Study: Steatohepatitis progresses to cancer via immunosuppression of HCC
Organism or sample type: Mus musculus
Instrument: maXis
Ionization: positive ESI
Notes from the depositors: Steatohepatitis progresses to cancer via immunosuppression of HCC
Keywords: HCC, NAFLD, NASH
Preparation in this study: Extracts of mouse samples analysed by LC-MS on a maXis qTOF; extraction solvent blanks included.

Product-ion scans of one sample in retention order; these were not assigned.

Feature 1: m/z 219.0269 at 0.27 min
Product m/z:
82.9463, 99.0472, 119.0777, 128.0737, 129.0049, 131.0004, 136.8487, 136.9286, 143.0208, 148.0157, 149.0079, 173.0308, 189.1041, 200.1006, 201.1609, 203.1029, 217.1082, 219.0282
Relative:
14, 11, 7, 7, 15, 17, 7, 9, 7, 7, 18, 12, 7, 10, 7, 7, 9, 100

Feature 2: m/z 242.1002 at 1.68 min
Product m/z:
81.0444, 86.0956, 104.0512, 136.0767, 137.0400, 153.0469, 161.1088, 162.0666, 173.9956, 177.0032, 187.0721, 195.0902, 195.9681, 202.0768, 224.0985, 235.1586, 236.1306, 242.0984
Relative:
7, 21, 8, 9, 7, 8, 6, 8, 10, 6, 7, 6, 8, 6, 9, 9, 8, 100

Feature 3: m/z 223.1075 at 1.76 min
Product m/z:
81.0340, 116.9614, 117.0709, 120.0828, 136.9913, 139.9628, 141.9582, 159.0370, 159.9705, 165.0767, 166.0885, 176.9416, 177.0082, 177.0624, 177.1086, 186.0526, 188.1223, 199.1863
Relative:
14, 12, 13, 39, 11, 15, 14, 11, 26, 14, 100, 11, 13, 17, 34, 12, 19, 13

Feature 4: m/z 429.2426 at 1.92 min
Product m/z:
116.0708, 117.0103, 166.0975, 167.1566, 168.1428, 197.0994, 201.0820, 205.0438, 215.1383, 217.1162, 225.0849, 314.1675, 315.1682, 331.1476, 409.2135, 427.2049, 427.2526, 429.2418
Relative:
17, 7, 8, 6, 6, 8, 11, 7, 31, 36, 8, 17, 19, 7, 7, 14, 44, 100

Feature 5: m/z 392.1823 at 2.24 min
Product m/z:
86.0945, 116.0653, 120.0789, 234.0461, 234.1130, 245.1152, 268.0802, 276.1458, 277.1233, 277.1523, 282.0024, 296.1455, 348.6678, 359.1529, 374.1734, 386.2295, 390.1930, 392.1817
Relative:
36, 16, 22, 19, 28, 96, 17, 24, 20, 22, 18, 31, 28, 24, 21, 18, 28, 100

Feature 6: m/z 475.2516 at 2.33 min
Product m/z:
116.0691, 136.0760, 169.1339, 170.1383, 173.2061, 197.1260, 199.1423, 259.0966, 261.1182, 279.1292, 280.1328, 334.2112, 358.1798, 360.1905, 392.8401, 457.2633, 473.2323, 475.2569
Relative:
17, 31, 22, 12, 11, 20, 12, 15, 23, 25, 14, 11, 24, 53, 13, 13, 12, 100

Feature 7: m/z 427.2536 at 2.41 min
Product m/z:
86.0963, 87.1042, 116.0682, 130.0856, 148.1190, 173.0901, 183.1497, 195.1135, 213.1247, 214.1230, 217.1206, 227.1722, 314.1215, 314.1607, 379.1999, 425.2180, 425.2750, 427.2488
Relative:
17, 8, 19, 10, 8, 8, 9, 8, 100, 7, 21, 7, 14, 10, 7, 9, 31, 19

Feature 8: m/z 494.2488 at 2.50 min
Product m/z:
116.0733, 120.0817, 173.0662, 178.0872, 198.0934, 201.0131, 214.0940, 222.0888, 267.1371, 295.6939, 345.1855, 379.1846, 399.0831, 440.2347, 491.2300, 491.2582, 492.2415, 494.2523
Relative:
7, 14, 8, 10, 13, 7, 8, 14, 7, 8, 10, 14, 9, 8, 11, 9, 11, 100

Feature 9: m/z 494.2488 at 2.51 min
Product m/z:
117.0705, 120.0779, 136.0727, 137.9731, 142.9374, 178.0863, 196.0972, 229.1214, 266.0898, 325.1665, 345.1752, 363.1068, 422.1117, 441.2393, 457.2011, 475.0568, 478.2032, 494.2498
Relative:
24, 31, 23, 16, 14, 44, 18, 16, 14, 14, 16, 16, 15, 16, 17, 14, 14, 100

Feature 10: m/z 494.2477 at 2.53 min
Product m/z:
114.0582, 120.0805, 142.0898, 181.0951, 191.1167, 196.1001, 216.0972, 233.1199, 247.1450, 319.1599, 325.1483, 333.1496, 379.1754, 414.2436, 427.1331, 440.2229, 492.7242, 494.2501
Relative:
17, 26, 16, 21, 17, 20, 18, 15, 17, 34, 20, 17, 21, 15, 15, 21, 15, 100

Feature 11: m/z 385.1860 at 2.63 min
Product m/z:
86.0948, 116.0637, 123.0535, 155.0811, 159.0928, 173.0581, 254.1587, 263.1375, 268.1621, 269.1738, 282.9792, 310.1100, 334.2050, 368.1341, 375.7118, 383.1766, 383.2337, 385.1827
Relative:
39, 28, 37, 69, 22, 22, 30, 54, 48, 26, 17, 17, 27, 24, 18, 22, 50, 100

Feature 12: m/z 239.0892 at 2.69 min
Product m/z:
107.0471, 152.9356, 165.1598, 177.1518, 178.0850, 184.1231, 195.0656, 196.9174, 199.0319, 209.1281, 210.9200, 223.0518, 229.0341, 233.0630, 239.0877
Relative:
12, 11, 10, 10, 8, 7, 11, 9, 6, 11, 13, 10, 10, 5, 100

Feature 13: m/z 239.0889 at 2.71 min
Product m/z:
125.0566, 151.0401, 154.9452, 161.0803, 163.0657, 163.1116, 174.1146, 187.1097, 191.8128, 191.9539, 195.1044, 208.0232, 211.0538, 220.0348, 239.0888
Relative:
7, 11, 10, 10, 11, 13, 9, 12, 6, 8, 8, 15, 20, 8, 100

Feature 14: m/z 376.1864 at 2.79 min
Product m/z:
93.0718, 124.0761, 144.9939, 166.0508, 186.0554, 188.0706, 191.0941, 202.1245, 226.1590, 234.1603, 243.0965, 244.1250, 244.1576, 279.1347, 338.1822, 340.0854, 369.0886, 376.1852
Relative:
13, 10, 12, 15, 9, 12, 10, 17, 10, 10, 11, 17, 10, 14, 11, 10, 14, 100

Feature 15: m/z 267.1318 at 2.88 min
Product m/z:
125.0695, 130.0648, 134.9928, 135.0322, 148.0271, 177.0101, 182.0516, 185.1845, 193.1375, 207.1324, 237.0987, 239.0915, 239.1388, 240.1393, 246.1001, 249.1111, 250.0837, 264.0580
Relative:
12, 6, 6, 5, 9, 7, 8, 6, 13, 5, 6, 5, 100, 18, 6, 12, 10, 6

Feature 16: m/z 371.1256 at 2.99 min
Product m/z:
105.0200, 148.0739, 151.1555, 166.0853, 170.0604, 200.0324, 216.1534, 228.0342, 228.1349, 273.1627, 274.1635, 291.1704, 292.1668, 304.1102, 325.1855, 354.9550, 369.1132, 369.3499
Relative:
7, 31, 8, 100, 7, 9, 8, 28, 10, 8, 7, 46, 10, 8, 8, 7, 9, 8

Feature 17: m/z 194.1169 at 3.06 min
Product m/z:
86.0942, 135.0455, 159.0129, 178.1098, 183.0561, 191.0695
Relative:
78, 84, 65, 100, 86, 97

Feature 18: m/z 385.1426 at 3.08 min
Product m/z:
116.0740, 120.0791, 123.9604, 124.0767, 126.0598, 138.0930, 180.1028, 181.1100, 260.0600, 260.1240, 274.0974, 301.1539, 303.1707, 304.1725, 342.1230, 368.7936, 376.7131, 383.1995
Relative:
7, 5, 3, 9, 4, 5, 100, 12, 4, 3, 3, 6, 78, 30, 3, 4, 4, 4

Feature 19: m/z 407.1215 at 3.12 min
Product m/z:
116.0697, 129.0595, 155.0777, 159.0927, 202.0825, 216.0812, 221.0600, 221.0947, 224.0666, 263.0539, 280.1850, 323.1187, 325.1516, 336.2315, 339.2260, 355.7265, 388.1999, 395.7226
Relative:
26, 17, 17, 18, 46, 10, 10, 10, 10, 12, 12, 12, 100, 11, 22, 11, 20, 11

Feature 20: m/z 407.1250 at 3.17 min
Product m/z:
142.0855, 146.0603, 178.0225, 202.0841, 203.0905, 224.0645, 228.0436, 233.1556, 245.0456, 297.1400, 325.1530, 326.1552, 327.1649, 337.2040, 344.1550, 387.2477, 405.1856, 405.2655
Relative:
6, 14, 6, 67, 9, 8, 7, 10, 6, 7, 100, 30, 6, 8, 7, 6, 13, 12

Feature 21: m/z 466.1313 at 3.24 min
Product m/z:
218.0497, 219.0512, 236.0568, 254.0723, 272.0796, 343.1338, 359.1250, 361.1433, 367.1823, 377.1422, 379.1528, 380.1568, 441.0987, 443.1146, 444.1189, 451.3522, 464.2356, 464.3486
Relative:
32, 10, 38, 20, 27, 16, 14, 42, 10, 10, 72, 22, 24, 100, 14, 10, 42, 11

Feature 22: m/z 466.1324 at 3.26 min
Product m/z:
218.0490, 236.0608, 237.1223, 254.0735, 272.0764, 321.1727, 343.1302, 344.1305, 361.1457, 367.1805, 377.1393, 379.1535, 380.1516, 441.1041, 443.1184, 445.1286, 462.1269, 464.2380
Relative:
11, 15, 6, 30, 8, 10, 12, 7, 33, 8, 8, 45, 13, 7, 46, 6, 8, 100

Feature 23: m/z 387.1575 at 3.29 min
Product m/z:
136.1138, 138.0946, 180.1015, 181.1043, 213.1243, 273.1262, 303.1717, 304.1811, 305.1864, 306.1893, 343.9530, 385.1680, 385.2063
Relative:
3, 4, 100, 11, 4, 3, 19, 6, 45, 10, 3, 3, 4

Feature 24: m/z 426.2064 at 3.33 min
Product m/z:
120.0816, 126.0897, 180.1017, 181.1048, 283.1392, 305.1851, 328.2414, 424.1751
Relative:
4, 7, 100, 20, 3, 33, 4, 7

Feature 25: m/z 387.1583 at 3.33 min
Product m/z:
84.0412, 116.0710, 118.0638, 134.0939, 174.0896, 175.0888, 178.1219, 180.1024, 181.1021, 205.1340, 206.1327, 287.1655, 291.1395, 303.1745, 305.1878, 326.1721, 385.2270, 385.3441
Relative:
6, 11, 5, 11, 6, 6, 7, 100, 22, 26, 7, 6, 5, 16, 18, 8, 15, 10

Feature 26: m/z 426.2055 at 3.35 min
Product m/z:
180.1018, 181.1062, 305.1848, 306.1955, 424.1869
Relative:
100, 9, 28, 8, 11

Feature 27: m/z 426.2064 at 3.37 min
Product m/z:
84.0776, 126.0943, 136.0740, 172.9971, 180.1037, 181.1087, 235.1293, 247.1538, 305.1868, 353.2271, 369.2156, 389.2549, 390.2747, 394.1685, 398.6754, 400.2088, 424.1887, 424.2354
Relative:
8, 9, 6, 6, 100, 15, 5, 6, 47, 8, 8, 9, 8, 6, 6, 6, 6, 6

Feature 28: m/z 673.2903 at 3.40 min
Product m/z:
121.0638, 177.0093, 211.1142, 285.1636, 318.1273, 343.1667, 344.1719, 345.1739, 363.1252, 383.1995, 427.2627, 469.2625, 470.2683, 541.7715, 548.2010, 555.2325, 557.3280, 673.2842
Relative:
8, 9, 10, 9, 13, 44, 70, 29, 8, 11, 9, 24, 9, 9, 20, 11, 8, 100

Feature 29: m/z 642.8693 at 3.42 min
Product m/z:
91.9974, 115.0858, 136.0759, 171.1107, 195.0777, 211.1419, 215.1309, 236.1066, 254.1130, 255.1427, 312.1886, 313.2002, 322.1667, 457.2580, 576.3237, 577.3356, 633.8653, 642.8655
Relative:
9, 12, 24, 11, 22, 9, 9, 10, 16, 23, 12, 11, 11, 9, 8, 9, 15, 100

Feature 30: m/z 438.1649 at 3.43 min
Product m/z:
86.0959, 120.0773, 160.0479, 161.0892, 175.0855, 229.1530, 247.2599, 287.2137, 295.1098, 307.1013, 323.0988, 324.2300, 341.1130, 371.6811, 420.1598, 426.1457, 435.9531, 438.1612
Relative:
8, 9, 11, 8, 10, 23, 10, 9, 8, 13, 9, 12, 13, 9, 16, 8, 12, 100

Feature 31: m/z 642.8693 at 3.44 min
Product m/z:
140.0799, 178.0999, 181.0942, 183.1501, 187.1435, 211.1490, 260.1012, 295.1426, 312.1964, 348.7292, 426.2362, 438.2437, 466.1102, 493.7002, 541.6565, 629.3138, 634.3157, 642.8712
Relative:
10, 9, 9, 13, 12, 13, 10, 10, 11, 10, 11, 10, 11, 9, 10, 11, 10, 100

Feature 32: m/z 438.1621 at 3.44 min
Product m/z:
115.0876, 117.0698, 148.1131, 168.0334, 174.9962, 183.1155, 215.1397, 235.1711, 237.0996, 252.0531, 272.0855, 323.0989, 327.2262, 337.8924, 341.1134, 369.2473, 421.1472, 438.1629
Relative:
13, 13, 13, 15, 15, 12, 27, 13, 15, 14, 13, 31, 17, 15, 14, 13, 17, 100

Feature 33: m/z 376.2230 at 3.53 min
Product m/z:
86.0937, 114.0545, 120.0822, 131.0208, 147.1223, 175.1479, 198.1865, 202.1248, 213.1201, 229.1571, 243.1142, 245.1290, 258.0737, 289.1126, 339.8119, 355.2115, 358.2099, 369.2152
Relative:
14, 16, 23, 18, 18, 17, 15, 14, 15, 100, 29, 56, 16, 14, 18, 16, 19, 16

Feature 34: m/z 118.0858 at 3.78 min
Product m/z:
92.5192, 118.0869
Relative:
12, 100

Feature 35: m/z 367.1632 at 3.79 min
Product m/z:
93.0705, 107.0525, 181.0540, 187.0804, 187.1492, 207.1335, 209.0669, 249.0993, 256.8845, 270.0860, 270.1089, 287.0760, 303.0907, 336.1821, 339.2227, 341.1394, 353.7844, 367.1579
Relative:
11, 11, 16, 11, 11, 12, 12, 11, 15, 11, 20, 12, 15, 15, 16, 17, 13, 100

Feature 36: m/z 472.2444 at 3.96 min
Product m/z:
86.0935, 115.0763, 120.0826, 168.0693, 180.1008, 204.1351, 303.1579, 304.1706, 345.1490, 346.1542, 347.1627, 348.1592, 351.1812, 387.2097, 389.2518, 451.1648, 470.2307, 472.2410
Relative:
14, 16, 20, 15, 100, 19, 23, 16, 47, 18, 61, 21, 23, 23, 16, 57, 51, 87

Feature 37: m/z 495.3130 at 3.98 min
Product m/z:
116.0731, 127.0284, 135.1146, 171.1535, 213.0717, 213.1244, 214.1260, 255.1446, 259.1700, 272.0697, 293.1860, 296.2506, 300.1384, 305.1785, 312.1800, 381.2772, 409.8365, 427.7690
Relative:
12, 12, 10, 9, 13, 100, 17, 13, 10, 10, 13, 11, 10, 12, 10, 9, 11, 10

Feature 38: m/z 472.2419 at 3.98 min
Product m/z:
138.0926, 180.1040, 239.8894, 247.0826, 256.1498, 261.1911, 303.1670, 345.1493, 347.1634, 370.1992, 394.9798, 449.1513, 451.1666, 452.1643, 455.2772, 466.2557, 470.2258, 472.2422
Relative:
16, 41, 16, 28, 16, 22, 31, 39, 32, 18, 19, 28, 100, 17, 25, 17, 22, 79

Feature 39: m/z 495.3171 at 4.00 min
Product m/z:
136.0718, 146.1001, 156.1331, 158.1296, 197.1319, 213.1228, 231.1168, 232.0836, 232.1322, 271.1400, 295.2321, 304.1609, 351.1441, 366.8884, 377.1592, 469.7046, 480.2563, 483.1603
Relative:
13, 15, 13, 13, 25, 100, 13, 13, 15, 12, 15, 16, 12, 13, 13, 17, 13, 15

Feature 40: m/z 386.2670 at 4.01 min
Product m/z:
91.0532, 99.0837, 124.0425, 133.0294, 143.0866, 147.0729, 173.1307, 179.1137, 187.1489, 191.0975, 210.1400, 211.1426, 311.2021, 342.2164, 358.2334, 368.2495, 370.6755, 386.2691
Relative:
7, 6, 5, 5, 11, 7, 6, 6, 6, 5, 8, 7, 10, 7, 5, 9, 6, 100

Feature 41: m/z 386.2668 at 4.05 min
Product m/z:
104.0550, 116.0694, 134.0963, 147.0266, 169.1027, 195.1113, 233.1349, 242.0781, 249.1572, 301.1485, 311.1989, 322.1752, 332.1144, 333.1994, 353.2445, 368.2596, 370.2589, 371.2293
Relative:
72, 96, 43, 55, 100, 64, 51, 46, 52, 51, 66, 67, 63, 54, 85, 61, 52, 45

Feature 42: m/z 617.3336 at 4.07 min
Product m/z:
85.0277, 159.0861, 185.1097, 264.1469, 337.2087, 356.1437, 403.3874, 421.1140, 461.3775, 483.3519, 492.2479, 498.7023, 519.3745, 520.3858, 540.0361, 547.6854, 564.3302, 617.3292
Relative:
11, 10, 11, 10, 13, 11, 10, 11, 10, 13, 24, 11, 11, 16, 11, 14, 10, 100

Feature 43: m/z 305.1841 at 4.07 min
Product m/z:
121.0825, 135.1127, 152.9986, 157.0618, 160.0739, 178.0870, 180.1042, 181.1061, 182.1134, 184.9593, 202.1083, 215.1033, 263.9052, 271.1247, 274.1592, 294.1484, 303.1223, 303.2224
Relative:
6, 7, 7, 7, 6, 7, 100, 32, 6, 7, 6, 8, 10, 8, 7, 8, 8, 7

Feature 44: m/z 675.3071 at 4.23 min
Product m/z:
88.0728, 179.0905, 180.0998, 227.1473, 253.0927, 273.1525, 383.1272, 384.1300, 453.1254, 465.7038, 470.2595, 495.7447, 522.1242, 575.1492, 582.6333, 632.7168, 673.3271, 675.3068
Relative:
10, 10, 100, 10, 11, 10, 41, 17, 11, 10, 19, 10, 10, 11, 13, 16, 19, 45

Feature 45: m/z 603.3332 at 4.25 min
Product m/z:
183.1519, 205.1000, 211.1402, 217.1191, 233.0968, 274.1910, 299.1388, 301.1543, 315.1270, 371.2397, 397.1834, 400.2055, 445.1624, 493.1389, 543.3615, 555.2774, 584.2563, 603.3314
Relative:
13, 18, 9, 9, 7, 28, 27, 21, 10, 14, 8, 10, 7, 8, 10, 8, 9, 100

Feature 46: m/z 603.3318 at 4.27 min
Product m/z:
116.0717, 144.0827, 161.1029, 205.1061, 213.1249, 217.1149, 233.0971, 287.1207, 293.1366, 299.1408, 300.1340, 339.1889, 369.2086, 371.2395, 409.2277, 443.2399, 488.8337, 603.3312
Relative:
18, 28, 25, 29, 31, 24, 40, 15, 15, 40, 17, 15, 18, 38, 18, 24, 18, 100

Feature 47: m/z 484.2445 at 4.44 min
Product m/z:
138.0519, 152.0701, 166.0883, 183.1155, 331.1627, 351.2269, 353.2471, 359.1580, 360.1647, 369.2419, 370.2359, 371.2536, 387.2498, 404.2089, 464.2704, 482.2332, 482.3045, 484.2397
Relative:
10, 9, 21, 10, 16, 23, 18, 100, 30, 53, 9, 15, 19, 12, 10, 19, 9, 62

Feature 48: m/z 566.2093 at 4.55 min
Product m/z:
353.2426, 403.0649, 407.1901, 409.2033, 427.2173, 428.2215, 429.2202, 445.2289, 446.2309, 463.2405, 464.2346, 525.1799, 526.1926, 543.1921, 544.1940, 545.1990, 549.2319, 563.3524
Relative:
4, 3, 5, 9, 34, 6, 5, 54, 13, 15, 4, 19, 6, 100, 27, 14, 3, 6

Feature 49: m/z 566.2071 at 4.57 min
Product m/z:
354.2487, 407.1838, 409.2004, 427.2158, 428.2253, 445.1242, 445.2262, 446.2224, 463.2367, 464.2419, 525.1848, 525.6546, 543.1940, 544.1953, 545.1971, 552.2832, 563.3496, 564.3611
Relative:
4, 4, 17, 39, 12, 4, 32, 10, 8, 9, 17, 5, 100, 16, 14, 5, 9, 10

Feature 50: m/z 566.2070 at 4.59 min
Product m/z:
147.1129, 227.1169, 371.2647, 409.1963, 427.2117, 428.2254, 445.2255, 446.2271, 449.2294, 463.2336, 473.3226, 525.1803, 543.1931, 544.1998, 545.1986, 563.3626, 564.3164, 564.3602
Relative:
7, 7, 12, 15, 44, 8, 82, 25, 8, 21, 7, 24, 100, 47, 11, 9, 9, 14

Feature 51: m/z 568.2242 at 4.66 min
Product m/z:
355.2546, 373.2819, 393.2113, 409.2078, 411.2206, 412.2236, 429.2330, 430.2328, 447.2405, 448.2497, 465.2505, 509.1893, 527.1429, 527.1999, 528.2031, 529.1947, 545.2089, 546.2113
Relative:
7, 7, 30, 6, 47, 13, 35, 9, 35, 12, 10, 13, 6, 85, 17, 10, 100, 28

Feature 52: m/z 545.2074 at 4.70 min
Product m/z:
120.0105, 305.1964, 355.2565, 393.2133, 394.2168, 411.2194, 427.1931, 429.2268, 430.2420, 447.2495, 463.2127, 465.2435, 491.1795, 509.1961, 527.1919, 543.1617, 543.2853, 545.2079
Relative:
9, 9, 13, 15, 10, 32, 20, 21, 9, 22, 9, 11, 10, 10, 37, 14, 9, 100

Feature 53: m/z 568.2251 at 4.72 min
Product m/z:
373.2750, 393.2069, 394.2088, 411.2211, 412.2249, 429.1937, 429.2293, 430.2365, 447.2415, 448.2457, 465.2543, 509.1889, 527.1967, 528.1992, 529.1941, 545.2095, 546.2133, 547.2120
Relative:
4, 19, 4, 51, 11, 4, 28, 6, 30, 8, 8, 10, 57, 16, 4, 100, 22, 4

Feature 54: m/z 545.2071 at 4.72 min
Product m/z:
199.1506, 355.2622, 393.2144, 411.2228, 412.2098, 429.2303, 429.3045, 430.2270, 444.9895, 447.2412, 465.2546, 471.3228, 509.1904, 527.2007, 528.2006, 529.2067, 543.3258, 545.2116
Relative:
15, 13, 21, 42, 14, 45, 22, 12, 12, 30, 18, 12, 18, 100, 18, 12, 29, 99

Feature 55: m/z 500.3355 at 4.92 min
Product m/z:
181.1010, 212.1525, 229.9641, 262.1373, 285.1953, 294.6920, 376.2173, 385.2813, 399.3127, 400.2972, 409.2910, 444.2891, 462.2992, 475.1707, 482.0912, 482.3387, 496.2809, 500.3382
Relative:
5, 5, 5, 6, 7, 5, 6, 7, 5, 5, 5, 11, 8, 6, 5, 9, 7, 100

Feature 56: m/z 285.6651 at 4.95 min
Product m/z:
95.0825, 190.0999, 205.0993, 206.1144, 215.1194, 224.1246, 227.1345, 233.1285, 240.1069, 242.1348, 251.1413, 254.1494, 260.1457, 263.1560, 269.1079, 272.1563, 274.1584, 283.1618
Relative:
11, 8, 8, 22, 38, 100, 8, 61, 8, 38, 59, 8, 42, 8, 14, 55, 17, 10

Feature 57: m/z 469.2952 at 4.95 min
Product m/z:
355.2634, 401.2531, 410.2641, 411.2201, 419.2656, 419.7622, 428.2693, 429.2322, 430.2338, 431.2780, 446.2787, 446.7806, 447.2416, 448.2473, 457.7856, 458.2906, 465.2509, 466.2574
Relative:
61, 20, 30, 32, 59, 33, 43, 67, 19, 19, 35, 19, 100, 33, 70, 33, 90, 33

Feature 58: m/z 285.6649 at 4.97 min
Product m/z:
178.0974, 193.0370, 196.0949, 197.1103, 203.1045, 206.1171, 215.1211, 224.1238, 233.0882, 233.1327, 242.1357, 245.1381, 251.1403, 254.1460, 260.1469, 263.1509, 272.1557, 274.1571
Relative:
12, 12, 10, 17, 19, 16, 45, 100, 10, 52, 63, 10, 73, 18, 96, 16, 97, 23

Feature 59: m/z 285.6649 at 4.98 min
Product m/z:
133.1023, 159.1173, 184.1196, 191.1041, 196.0956, 203.0599, 206.1181, 215.1199, 224.1243, 233.1303, 242.1313, 251.1396, 254.1458, 260.1470, 263.1513, 272.1555, 274.1560, 283.1628
Relative:
10, 12, 11, 18, 17, 10, 21, 47, 100, 92, 70, 86, 17, 54, 22, 66, 27, 14

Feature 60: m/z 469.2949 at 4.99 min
Product m/z:
355.2628, 410.2599, 410.7604, 411.2217, 419.2657, 419.7624, 428.2708, 429.2320, 431.2845, 437.2766, 437.7814, 446.2803, 446.7799, 447.2378, 457.7856, 458.2869, 465.2523, 466.2531
Relative:
78, 42, 31, 30, 78, 31, 29, 74, 27, 32, 27, 77, 52, 100, 73, 34, 96, 25
